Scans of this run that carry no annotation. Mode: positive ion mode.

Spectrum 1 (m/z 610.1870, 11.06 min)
226.9495 293
240.0929 258
283.2619 366
299.0661 463
355.0661 999
356.0725 391
373.3792 268
404.9225 371
589.4083 288
608.4661 278

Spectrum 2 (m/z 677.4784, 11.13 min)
243.3035 304
253.0635 488
269.9505 281
296.2575 304
418.2946 454
422.2335 299
607.5471 419
663.4651 379
675.4350 299
677.4716 999

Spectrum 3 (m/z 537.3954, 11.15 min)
158.9591 161
182.2002 158
216.9206 135
242.2717 141
256.2597 232
283.2599 239
284.2958 168
311.2912 188
311.3263 168
537.3967 999

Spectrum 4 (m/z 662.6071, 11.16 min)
193.1305 486
226.9481 770
262.2453 760
356.3589 641
382.3652 568
405.3123 706
495.2628 843
551.3259 678
607.3865 586
662.6041 999

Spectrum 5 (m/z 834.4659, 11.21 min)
173.0755 849
226.9503 312
362.9232 443
430.9144 471
498.8948 304
566.8796 457
766.4717 999
767.4762 590
768.4819 324
832.6030 329

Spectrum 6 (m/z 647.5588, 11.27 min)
106.9485 242
107.0864 237
195.1147 237
209.1238 237
226.9482 433
250.1205 247
325.1708 242
327.2292 237
471.1078 258
647.5643 999

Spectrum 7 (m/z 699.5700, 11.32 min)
84.9263 109
158.9638 138
226.9514 999
227.9483 111
288.9222 90
294.9346 102
352.8872 100
362.9306 278
430.9186 109
699.5703 500

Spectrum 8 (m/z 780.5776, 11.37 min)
133.1010 145
184.0723 999
184.1003 125
196.0686 122
353.2801 150
405.3000 175
424.2427 147
471.4052 120
647.5560 160
723.5127 140

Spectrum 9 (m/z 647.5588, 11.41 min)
158.9622 445
191.1068 445
242.9181 463
285.2157 454
441.3098 445
587.4253 527
630.5927 409
644.5036 436
645.5448 836
647.5549 999

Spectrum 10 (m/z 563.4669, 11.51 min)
140.9156 110
158.9644 585
226.9517 999
274.2748 116
282.0869 114
283.2674 94
516.6219 94
561.3135 100
561.3497 200
563.4587 239

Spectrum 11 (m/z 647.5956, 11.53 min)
198.1405 129
226.9536 179
233.2280 164
338.3347 134
339.3416 117
441.3642 159
502.8678 114
582.4706 117
628.7711 119
647.5975 999

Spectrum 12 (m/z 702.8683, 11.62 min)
226.9526 448
294.9420 161
362.9279 495
362.9619 147
363.9303 233
430.9121 999
498.8976 400
563.5339 204
566.8813 149
635.5012 169

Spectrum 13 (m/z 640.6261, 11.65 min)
288.1796 145
301.2702 155
311.2974 206
312.2935 167
313.3278 201
356.3602 152
362.9344 201
436.0737 143
637.4092 152
640.6248 999

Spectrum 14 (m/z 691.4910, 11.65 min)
73.1001 285
184.0754 532
218.9231 263
226.9500 677
327.2866 269
352.9110 258
420.8985 274
623.5023 999
624.5081 999
687.5074 290

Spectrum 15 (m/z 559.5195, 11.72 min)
109.0980 224
137.0931 179
148.9382 175
226.9497 510
247.1246 192
285.2387 196
305.1622 196
311.3044 249
367.8990 179
559.5168 999

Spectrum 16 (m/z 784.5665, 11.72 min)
122.1025 403
184.0724 999
187.0326 563
226.9497 326
242.9237 414
406.3063 458
430.9108 326
692.8091 331
718.5007 403
719.5305 392

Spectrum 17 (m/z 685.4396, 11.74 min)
131.0870 139
149.0392 127
274.8580 118
295.1031 120
341.0256 141
429.0892 172
431.0866 139
621.4504 120
621.5670 122
685.4355 999

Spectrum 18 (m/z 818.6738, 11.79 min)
184.0734 656
226.9495 598
265.2560 529
282.2798 715
620.5980 519
621.6019 470
638.6014 999
639.6064 651
656.6220 872
657.6205 622

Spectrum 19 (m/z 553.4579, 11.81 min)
133.1010 248
144.0995 274
226.9489 243
283.2596 254
457.3513 233
507.1226 243
536.5410 269
537.5438 243
550.6200 533
553.4582 999

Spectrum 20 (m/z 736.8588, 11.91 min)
205.0648 271
226.9543 999
276.9328 234
430.9067 414
430.9381 319
437.2827 266
597.4722 324
605.1325 292
733.5312 303
734.5498 234

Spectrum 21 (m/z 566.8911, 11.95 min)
119.0863 80
132.0933 66
158.9631 588
177.1612 113
226.9520 999
227.9531 256
230.2878 77
284.2954 113
311.3017 75
312.3250 202

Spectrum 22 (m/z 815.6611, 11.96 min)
174.9365 304
184.0724 648
226.9527 569
270.9765 390
351.2604 417
388.2321 311
430.9156 344
634.8701 384
813.4837 457
815.6532 999

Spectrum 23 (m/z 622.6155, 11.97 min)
216.9169 63
226.9510 84
311.2384 33
311.2938 278
312.2961 65
312.3342 43
338.3391 363
339.3452 85
619.4158 50
622.6127 999

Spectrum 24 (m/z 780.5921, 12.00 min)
184.0727 999
185.0734 260
226.9492 220
238.8415 269
273.1695 215
284.9977 264
356.7921 246
361.2879 242
362.9573 242
780.5821 255

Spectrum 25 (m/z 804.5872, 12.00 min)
158.9632 655
226.9539 930
430.9003 456
641.6326 629
702.9257 474
735.4931 439
790.5682 456
801.5919 465
802.5653 689
804.5980 999

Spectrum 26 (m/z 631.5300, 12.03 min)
158.9652 216
214.1205 71
226.9518 999
255.1755 77
294.9334 96
302.2757 93
385.3068 84
463.4932 67
628.9869 70
631.5296 227

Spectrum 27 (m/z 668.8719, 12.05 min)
226.9505 999
294.9334 274
310.2393 254
364.2566 243
430.0100 238
430.9203 482
462.9622 249
566.8845 243
665.4454 482
666.6345 969

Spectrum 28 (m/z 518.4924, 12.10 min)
107.9627 297
158.9649 375
226.9500 273
333.2828 414
362.1689 289
384.2020 320
429.3292 304
431.3413 320
515.4427 343
518.4918 999

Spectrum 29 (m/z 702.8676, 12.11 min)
158.9643 78
226.9509 999
227.9569 57
294.9380 169
299.8250 49
362.9254 226
430.9117 82
514.3278 49
564.5593 46
637.5198 62

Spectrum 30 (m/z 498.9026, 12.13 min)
90.9743 107
158.9630 999
159.9657 151
209.1203 77
226.9489 801
230.2464 237
231.2537 112
258.2778 101
367.9028 74
496.5305 81

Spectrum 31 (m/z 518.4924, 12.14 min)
158.9629 360
175.9539 205
193.0775 215
205.0787 182
219.1341 187
226.9523 229
256.2689 215
501.5029 229
515.4600 182
518.4892 999

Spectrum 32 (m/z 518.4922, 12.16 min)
158.9637 227
226.9451 353
387.3190 205
415.3176 227
437.4651 179
457.3167 231
503.5004 201
515.2117 192
516.4495 214
518.4903 999

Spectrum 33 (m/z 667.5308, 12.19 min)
226.9496 325
311.2946 171
317.2145 143
341.1393 110
362.9219 220
484.5064 114
567.8934 125
597.3833 130
665.5905 171
667.5277 999

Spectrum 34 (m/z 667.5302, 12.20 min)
226.9490 497
227.9606 120
283.2533 200
312.3171 115
329.2430 193
356.8930 143
452.2909 122
607.3951 129
664.5892 150
667.5270 999

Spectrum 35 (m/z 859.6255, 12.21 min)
172.1174 274
184.0776 305
226.9511 590
277.1338 316
771.5880 274
790.5705 999
804.9653 280
857.6018 368
857.7535 388
859.6246 678

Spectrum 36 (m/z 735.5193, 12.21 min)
158.9604 350
226.9502 980
362.9248 313
430.9138 313
597.4985 302
667.5251 999
668.5340 709
669.5276 490
695.5212 298
733.5432 283

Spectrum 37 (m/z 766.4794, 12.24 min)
67.0412 73
184.0722 999
226.9488 409
230.9340 74
294.9341 159
362.9284 266
430.9086 280
431.9204 81
705.4835 99
766.4721 214

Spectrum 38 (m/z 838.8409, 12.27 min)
158.9670 182
184.0763 157
226.9520 319
297.0998 173
362.9249 768
363.9359 104
430.9123 999
431.9202 157
498.9001 268
767.4792 94

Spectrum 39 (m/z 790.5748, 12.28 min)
226.9518 321
362.9271 275
379.9199 317
466.2122 271
571.0314 292
608.5035 304
731.4984 760
732.4957 999
733.4933 238
790.5708 785

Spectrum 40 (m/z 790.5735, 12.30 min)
184.0758 253
226.9504 290
243.9392 437
362.9218 359
379.9182 239
430.9159 419
447.9058 322
731.4988 999
732.4998 267
790.5660 428

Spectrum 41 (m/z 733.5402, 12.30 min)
226.9491 999
404.8986 405
421.9068 364
422.9288 358
430.9163 891
532.3184 378
664.5916 459
689.4502 493
731.5233 459
733.5455 810

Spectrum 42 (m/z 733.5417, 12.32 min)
156.0412 272
158.9580 272
226.9536 420
362.9245 372
430.9172 284
664.5767 999
664.6292 355
689.4613 272
731.5766 390
733.5392 958

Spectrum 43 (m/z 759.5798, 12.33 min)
184.0729 999
185.0652 286
226.9543 520
251.1279 275
362.9131 280
625.5204 520
657.6229 298
731.4959 310
757.6702 386
759.5690 543

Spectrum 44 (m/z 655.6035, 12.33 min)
123.0770 614
226.9679 759
383.1078 746
527.3329 554
590.5455 650
591.5033 999
623.2079 674
652.5211 831
653.5977 578
655.6044 927

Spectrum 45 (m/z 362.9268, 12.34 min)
90.9760 369
158.9636 999
190.9806 255
226.9482 765
261.0197 248
261.1354 269
261.3218 305
266.1053 340
306.1507 361
361.2298 220

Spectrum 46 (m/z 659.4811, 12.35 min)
135.1166 127
298.9170 158
317.9272 132
455.2404 146
591.4999 999
592.4949 456
593.5012 245
641.9519 155
657.6022 183
657.9598 149

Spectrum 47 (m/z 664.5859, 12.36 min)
226.9497 684
301.2066 333
338.3461 419
362.9276 351
551.3464 314
593.5111 469
661.5545 746
662.5559 913
662.5888 999
664.5910 752

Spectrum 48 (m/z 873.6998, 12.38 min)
126.1296 450
158.9584 522
226.9529 720
307.1604 486
367.1828 630
430.9132 837
592.5051 504
871.6310 513
871.7560 540
873.6926 999

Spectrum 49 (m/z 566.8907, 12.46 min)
119.8587 84
158.9640 578
223.0913 63
226.9502 999
238.2507 63
312.2945 58
312.3266 60
340.3195 62
362.9300 60
565.3064 59

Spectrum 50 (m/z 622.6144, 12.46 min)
216.9249 359
226.9453 288
311.0971 192
311.2883 496
312.2886 237
338.3363 330
339.3436 263
339.3738 163
352.8866 234
622.6099 999

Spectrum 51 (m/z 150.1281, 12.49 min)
106.0636 225
117.0599 274
133.0768 837
134.0977 394
135.1037 999
136.1039 225

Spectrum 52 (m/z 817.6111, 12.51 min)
226.9449 432
226.9737 350
362.9190 298
485.3954 269
498.9001 467
543.3074 298
741.8493 275
748.5275 292
754.4871 298
817.6166 999

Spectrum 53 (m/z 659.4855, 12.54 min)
164.9397 191
226.9499 327
333.1994 176
495.4643 184
545.4396 195
591.4910 999
592.4963 272
630.3128 187
656.5872 173
657.9631 220

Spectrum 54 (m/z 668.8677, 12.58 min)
136.0218 216
158.9621 400
226.9507 999
311.2977 204
327.7000 241
362.9301 420
365.2869 191
430.9095 266
665.5770 196
666.6283 275

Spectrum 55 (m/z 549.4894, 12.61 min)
123.1167 347
165.0931 305
178.9863 319
261.1480 340
405.3468 347
439.0898 298
491.5585 290
525.9997 340
547.4251 312
549.4827 999

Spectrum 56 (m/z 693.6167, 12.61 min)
158.9640 649
184.0712 481
226.9483 940
379.3295 999
380.3393 569
398.3428 489
430.9064 576
538.5839 445
676.6006 481
693.6074 860

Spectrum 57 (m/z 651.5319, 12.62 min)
226.9509 779
243.7754 649
243.9404 400
381.9134 410
447.9003 509
516.8753 440
632.6371 440
648.6429 490
649.4239 500
651.5229 999

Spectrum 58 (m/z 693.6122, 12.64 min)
184.0699 728
226.9475 999
327.2868 419
361.3165 481
379.3290 487
397.3424 592
538.5913 512
554.3957 395
675.5936 389
691.5294 672

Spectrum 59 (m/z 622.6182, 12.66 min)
109.1046 298
197.1955 356
216.9203 584
226.9513 999
300.2940 502
338.3397 789
339.3345 310
551.5144 298
568.9513 315
622.6146 830

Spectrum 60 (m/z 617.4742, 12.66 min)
190.7772 391
231.1824 508
257.2225 358
268.2640 383
282.3279 425
311.3021 366
362.9345 358
379.0505 400
549.4863 999
550.4853 741

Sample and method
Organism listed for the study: Bryozoan and Tunicates
Instrument: maXis
Preparation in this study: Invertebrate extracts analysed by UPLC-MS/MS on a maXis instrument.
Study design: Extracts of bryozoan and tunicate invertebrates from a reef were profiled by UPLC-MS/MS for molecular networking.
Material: invertebrate extract (bryozoan or tunicate)
Method: UPLC-MS/MS, maXis
Data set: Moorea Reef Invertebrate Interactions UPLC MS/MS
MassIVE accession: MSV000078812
